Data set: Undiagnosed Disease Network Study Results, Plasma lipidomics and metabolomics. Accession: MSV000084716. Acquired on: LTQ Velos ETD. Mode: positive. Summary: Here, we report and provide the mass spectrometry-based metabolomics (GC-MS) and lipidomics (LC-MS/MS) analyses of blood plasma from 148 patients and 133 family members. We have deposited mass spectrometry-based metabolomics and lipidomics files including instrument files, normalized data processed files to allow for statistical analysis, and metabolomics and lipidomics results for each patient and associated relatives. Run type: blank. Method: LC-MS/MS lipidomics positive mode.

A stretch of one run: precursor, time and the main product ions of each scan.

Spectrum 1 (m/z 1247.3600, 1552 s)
1230.3743:999 1207.1909:772 1003.5135:671 637.5674:573 1153.4784:478 1026.0199:430 1071.9384:394 747.6865:385 1211.2939:351 849.6625:342 875.1187:269 1191.2969:208 1217.6750:196 1160.2053:171 1159.3802:153

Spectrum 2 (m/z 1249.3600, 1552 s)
1161.2755:999 1209.1619:862 1231.9751:636 1231.0851:572 1189.8915:517 355.1006:507 1164.6909:417 1205.9635:303 1215.9635:300 1086.2762:296 855.6079:288 1227.6055:286 1127.9867:283 1054.0784:273 1179.3104:272 536.6703:266 1218.8187:257 633.4263:254 1233.5343:248 1094.4813:241 429.2736:233 1195.9655:229 751.5983:219 1201.9530:212 356.1566:194 474.9490:184 416.0860:183 758.3340:178 345.0784:176 599.5007:166 960.6967:164 1083.1191:158 414.9794:152 995.8126:143 759.3276:136 1189.2875:130

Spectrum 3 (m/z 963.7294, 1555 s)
655.5442:999 945.7681:256 291.2419:233 347.2524:157

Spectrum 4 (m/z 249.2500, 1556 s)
132.0940:999 118.1351:265 231.1455:122

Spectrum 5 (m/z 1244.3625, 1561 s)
1227.0710:999 1228.0026:454 1209.5924:211 1185.1486:188 1187.9445:165 1198.0321:150 1185.9869:145 1207.0273:117 1119.9761:111 1212.7228:106 1160.5393:105 1214.0021:99 1208.5680:98 1167.5637:88 1115.6517:86 668.5117:85 1187.0226:85 1230.8229:84 1200.5454:83 1121.7437:80 977.0894:73 1075.9885:72 1228.8125:70 578.9482:66 1105.0453:64 957.9536:64 912.9843:63 1216.1874:62 1053.1998:61 1199.0320:61 1145.0466:61 1202.0820:60 1171.2023:59 353.0657:58 1130.8925:58 681.2621:58

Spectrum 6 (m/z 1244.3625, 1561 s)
1226.0968:999 1227.1434:734 1184.3311:161 1208.8043:113 1159.4238:108 1208.0417:101 942.0803:83 1114.1155:80 1185.5531:72 963.9708:65 1199.0308:65 1220.8002:62 989.7366:62 988.2021:61 851.6312:57 910.4321:56 912.3577:55 1213.1289:52 1109.0549:50 1210.7655:47 1203.8218:46 1188.9594:45 1214.1178:44 689.5001:40 897.2192:40

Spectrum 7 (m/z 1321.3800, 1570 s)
1298.1910:999 1302.6649:747 1277.3756:507 1261.5316:450 754.6923:306 1263.6097:297 645.5945:291 743.2701:286 1259.3262:274 1285.4767:263 1317.1447:259 1112.3029:235 1280.5654:207 1270.8235:193 1234.4657:185 1304.3260:171 1303.5275:164 1266.6371:134 1313.7145:119 1217.3828:116 1172.4623:115 1208.8090:107 1264.3027:101 1169.8827:88 279.8589:88 923.2839:81 621.6000:77 1281.4037:71

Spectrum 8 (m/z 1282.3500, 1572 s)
357.0588:999 355.0941:753 431.2039:698 429.0782:556 356.0790:507 432.0889:489 358.0762:431 430.0555:414 505.1770:403 503.1395:358 281.1093:348 1265.5624:323 359.1641:322 283.0698:318 504.0799:315 342.0871:288 507.1593:285 506.1953:283 433.1961:270 343.0781:267 1249.2811:202 343.9919:201 282.1063:196 1264.8351:187 345.0888:158 325.0405:149 508.2347:146 341.0518:142 581.1823:132 1263.9885:131 359.9901:128 327.0296:98 284.1303:96 579.1202:88 285.1108:87 266.9857:85

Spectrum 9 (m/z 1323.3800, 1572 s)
1305.1837:999 1263.8617:879 1287.1146:791 1278.8218:780 1003.5191:756 955.7983:671 1135.1163:608 1151.9568:594 1221.2834:580 909.0118:575 1294.8715:562 759.9298:504 782.8732:490 1081.3795:446 1141.9785:444 1147.9045:419 889.2698:398 822.9037:388 342.1129:388 617.3249:381 812.1494:313 879.4843:308 753.1951:306 1210.3818:293 1222.7046:284 1311.5239:270 1282.6404:264 1306.1233:259 341.1075:245 504.1840:243 1285.0387:241 1119.2677:231 1132.9414:223 1279.6078:216 1234.4147:194 963.6963:191

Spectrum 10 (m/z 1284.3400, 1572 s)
357.0559:999 433.1396:950 432.0552:877 358.0949:819 359.1061:734 506.1979:708 507.1979:663 430.1525:632 281.1319:596 356.1014:595 355.2355:540 1267.4371:523 431.1813:513 429.0892:502 1266.7311:484

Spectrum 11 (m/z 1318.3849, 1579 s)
1301.1559:999 1301.9648:444 1283.1367:394 1259.8672:228 1261.2969:215 1310.9867:190 1001.6897:158 990.0811:142 910.8922:136 1231.2617:132 1126.4397:131 1233.7139:122 1269.4678:122 1274.0050:120 997.0964:117 1280.2990:114 1003.6777:113 1017.7390:112 868.8710:108 1277.5583:104 1258.7255:96 1057.7196:95 444.4610:91 1278.6202:91 1097.6080:83 830.0500:83 1199.5325:80 1223.7698:79 1284.0380:77 1237.5083:76 673.7919:74 523.6071:73 1110.7235:72 721.9022:67 985.8721:64 1287.1193:64

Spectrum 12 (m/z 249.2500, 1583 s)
132.1203:999 118.1215:281 231.1812:108

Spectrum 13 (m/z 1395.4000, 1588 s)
1377.0931:999 1315.9468:690 1345.6587:612 947.5677:537 1328.0785:531 695.0692:462 1352.6888:432 875.9253:418 1359.8179:319 1337.7957:263 900.9952:261 1339.6429:247 1348.4113:200 1361.5494:199 1307.4214:158 1233.1282:153 1114.0273:152

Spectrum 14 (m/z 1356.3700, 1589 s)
431.1470:999 429.1111:623 355.0876:560 357.1582:543 430.1301:490 432.1885:484 356.2419:431 505.1852:428 359.1258:309 1338.8539:301 281.0998:297 358.0845:269 343.0813:255 283.0383:221 342.0481:219 433.1787:216 504.2552:177 506.2199:167 341.0119:164 1339.6848:137 326.9707:108 282.0625:96 434.2032:88 507.1449:84 329.0458:83 580.1445:81 653.2556:76 325.1439:75 417.1038:73 345.1393:71 655.9259:67 1337.6904:67 1323.1896:66 503.2198:63 508.2312:60 371.1619:59

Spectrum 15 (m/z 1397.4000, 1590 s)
1380.3527:999 1146.0266:791 1376.8159:648 1361.4684:606 1382.5342:577 1338.1332:569 1219.5537:431 991.8510:416 1221.8307:413 902.5278:404 1078.9711:403 1201.8146:396 1371.2977:393 356.1467:388 842.9312:380 1345.3346:356 1144.9965:339 1108.2338:335 1337.4478:333 355.2273:328 401.0840:275 1293.1652:263 1211.4191:258 1341.5298:258 1124.1444:254 851.7726:253 1057.9156:250 1395.5453:233 1392.6411:229 782.3805:228 1067.3816:225 972.7893:207 969.4888:198 1042.2087:195 1335.7186:193 1234.8993:170

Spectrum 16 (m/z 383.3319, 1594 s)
365.2741:999 327.0803:313 323.2740:188 253.1060:137 247.2537:121 337.2565:107 157.0640:99 325.2126:90 295.2363:84 163.1190:81 123.1328:80 347.0779:74 183.1354:60 239.2809:59 271.0980:58 309.2237:57 366.1491:56 197.1283:53 81.0403:52 251.1469:49 225.1606:49 341.2095:49 355.3740:48 311.2947:45 211.1252:44

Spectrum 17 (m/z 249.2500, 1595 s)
132.1624:999 118.1124:297 231.1581:120

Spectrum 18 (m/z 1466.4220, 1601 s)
1410.0287:999 1407.5378:672 1098.9969:590 1400.2361:416 1043.5292:411 1454.5333:406 1419.2607:317 1417.1025:244

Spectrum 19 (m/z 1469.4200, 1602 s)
1408.7900:999 1411.8363:550 1411.2169:335 1239.0663:268 1444.6552:204 1407.1267:174 803.5939:100 1450.1532:83

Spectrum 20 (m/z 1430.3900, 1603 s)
431.1035:999 429.1146:746 355.0793:668 357.1107:652 432.1175:588 430.1331:582 505.2134:560 356.1093:553 506.1935:413 343.0773:399 504.1594:368 433.1196:354 507.1218:341 341.1029:307 358.1825:281 359.1746:273 327.0173:254 503.2083:233 342.0609:184 325.0482:181 344.0113:165 1412.3813:132 327.9938:121 360.9759:120 1411.4143:118 1396.2880:112 1397.2434:99 329.0670:96 579.3463:90 1395.4679:85 369.2267:84 345.1284:80 434.1758:77 418.0295:73 578.3773:70

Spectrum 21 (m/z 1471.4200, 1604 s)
1430.6254:999 891.5579:648 1411.0453:558 1393.6412:547 930.0902:520 1428.9799:511 1316.7864:433 1381.1550:408 1442.3953:403 1427.1594:325 1449.6241:306 1415.8036:306 758.6632:258 692.5670:256 1247.5811:237 1408.5676:234 1406.6675:216 1453.3230:212 1386.2681:182 1225.2714:175 517.4866:121 1457.6224:113 414.9871:87

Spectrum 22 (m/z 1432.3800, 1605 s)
431.1933:999 433.1680:479 357.0869:468 432.2275:411 358.1263:402 356.1227:401 430.2538:387 505.1251:376 343.0324:365 507.2430:341 429.1364:314 355.0871:312 359.1480:298 506.1682:284 434.1299:273

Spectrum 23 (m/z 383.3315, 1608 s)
365.2966:999 327.0978:360 323.1913:223 253.1734:154 295.1551:120 157.1661:111 247.3032:102 239.1718:99 325.2613:95 347.1623:92 366.1636:88 123.0785:82 163.2056:75 309.2079:66 339.2713:64 213.2298:61 271.2627:60 281.2379:58 137.0382:58 211.2281:54 257.2581:50 183.1565:48 337.3518:48 107.0812:47 229.1189:46 285.3567:45 311.2815:45

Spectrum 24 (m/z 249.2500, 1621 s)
132.1090:999 118.1303:272 231.1463:102

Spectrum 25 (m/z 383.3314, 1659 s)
365.3489:999 327.1264:313 323.2186:223 253.1359:129 325.2236:95 295.0972:92 157.0859:86 364.6731:84 337.3339:84 163.1659:82 239.2732:78 347.2751:74 309.2792:72 341.2740:71 366.3046:64 267.2859:63 81.0966:63 271.2362:62 225.2235:61 123.0431:59 339.1826:54 109.1469:51 183.1152:49 237.0761:49 95.0887:49 269.1089:48 245.2353:47 257.2144:46 223.1639:46

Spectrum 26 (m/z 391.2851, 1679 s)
149.0234:999 280.1402:938 279.1324:497 150.0361:451 113.0700:353 374.3224:250 375.1556:243 166.9787:201 71.0956:179 114.1118:136 262.1235:130 168.0707:113 332.2238:93 261.1738:80 373.4214:78 357.2334:64 195.1374:40 356.2720:40

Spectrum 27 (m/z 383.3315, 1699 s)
365.2700:999 327.2092:269 323.1901:218 295.1780:131 253.2756:119 163.1319:107 157.1063:91 325.3208:83 366.3055:76 239.2579:70 337.1895:64 347.2766:64 137.0960:60 309.2806:59 211.1783:54 311.3475:50 339.2734:47 245.2709:46 271.2713:45 183.1044:45 355.4283:43

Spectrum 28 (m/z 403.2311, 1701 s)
283.2641:999 284.2674:256 384.2293:100

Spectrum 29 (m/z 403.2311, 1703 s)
283.2700:999 329.2372:456 284.2944:276 385.3252:246 384.3093:75 343.2940:62 386.2388:58 361.2675:50

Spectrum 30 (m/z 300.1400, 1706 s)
283.1443:999 282.1505:766 200.1540:394 199.1746:352 240.2223:182 254.2795:152 272.1565:147 258.2503:143 264.2166:131 242.1117:114 241.0971:110 259.0606:79 255.2855:59 244.1367:58 265.1504:57 172.2004:53 223.2011:48 256.1350:44 143.0839:43 212.0957:41

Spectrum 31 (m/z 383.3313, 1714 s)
365.2936:999 323.2110:253 253.1725:216 327.1295:216 295.1979:150 157.1956:126 309.2714:126 325.1816:103 347.1938:89 341.3117:85 239.2341:80 271.2772:76 337.2278:74 366.2844:70 301.3309:69 211.2196:66 123.0531:64 339.2289:61 213.2282:61 197.1100:57 267.1502:54 324.3502:53 137.0772:49 177.1277:47 281.2601:47

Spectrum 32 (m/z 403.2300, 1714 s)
283.2640:999 284.2673:234 384.2292:80

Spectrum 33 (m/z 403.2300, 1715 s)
283.2693:999 329.1374:344 284.2611:269 385.2844:177 384.4135:80 386.2770:55 361.2366:55 343.0241:53

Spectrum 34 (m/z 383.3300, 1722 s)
365.3034:999 323.2179:223 327.1361:207 295.2627:155 253.1743:125 247.2331:108 157.1129:100 239.2296:93 325.1364:78 366.2822:74 123.1038:68 347.3091:67 337.3097:67 271.2711:63 309.0681:61 137.1039:54 267.2095:50 229.1690:47 251.1819:47 165.1761:46 301.3087:45 213.1426:44 324.2295:43 225.2344:43 107.1217:43

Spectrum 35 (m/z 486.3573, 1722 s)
283.2648:999 311.2925:706 470.4966:642 181.0816:610 250.8274:596 355.7197:566 259.8000:555 265.1467:552 246.1474:550 203.7986:548 90.8750:546 149.9447:510 244.3042:446

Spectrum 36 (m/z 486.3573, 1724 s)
399.3000:999 469.3971:523 468.4697:518 451.3178:131 426.2206:127 401.1454:121 428.1619:109 398.4440:98 427.3467:84 450.1684:72 440.7653:61 467.5080:54 423.3153:50 425.2605:49 459.0671:48

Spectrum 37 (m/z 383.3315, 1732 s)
383.3354:999 365.2363:109 323.2038:27 327.2092:25 253.1272:23 295.2227:14 325.2499:13 247.2091:12 157.0907:11 301.2280:8 239.2674:7 283.0938:7 309.2431:7 366.2390:7 341.2396:7 183.2287:7 347.1926:6 211.1976:6 337.2487:6 355.1968:6 137.1260:6 225.2314:6 267.1840:6 194.9937:6 229.2499:6 197.1971:6 209.1241:6 271.2004:6 175.0866:5 285.2781:5

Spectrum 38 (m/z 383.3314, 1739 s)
365.2957:999 327.1038:256 323.2399:225 253.2704:157 295.1564:139 366.2391:123 325.2163:115 157.0839:115 163.2097:81 347.1964:78 301.2957:76 239.2332:74 123.1132:69 309.1979:69 137.1387:67 337.3531:67 237.0660:66 225.1573:61 341.2588:58 109.0865:54 209.1387:53 183.1506:52 271.2506:52 355.3949:51 211.2238:50 267.2613:49 281.2417:48 339.2083:46 251.2255:46 269.2857:45 257.2608:45 245.2909:44

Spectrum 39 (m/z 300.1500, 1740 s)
283.1831:999 282.1948:819 199.1029:495 200.0616:362 240.2843:339 258.2313:195 264.2005:142 242.1700:116 254.2389:115 243.2091:92 265.1925:90 272.2212:84 241.1732:81 256.1112:79 259.0520:78 239.1860:78 226.1431:75 244.1992:73 139.0560:71 281.2841:68 170.0945:61 255.1249:58 225.0146:56 224.0947:54 222.2177:49 112.0902:44 238.2151:41

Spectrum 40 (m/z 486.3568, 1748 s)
283.2656:999 194.8048:602 249.0612:595 123.0431:594 354.2008:576 396.3961:537 210.0835:531 329.1693:512 193.8988:509 435.0887:481 354.6800:476 453.5433:461 120.0022:436 97.9485:372
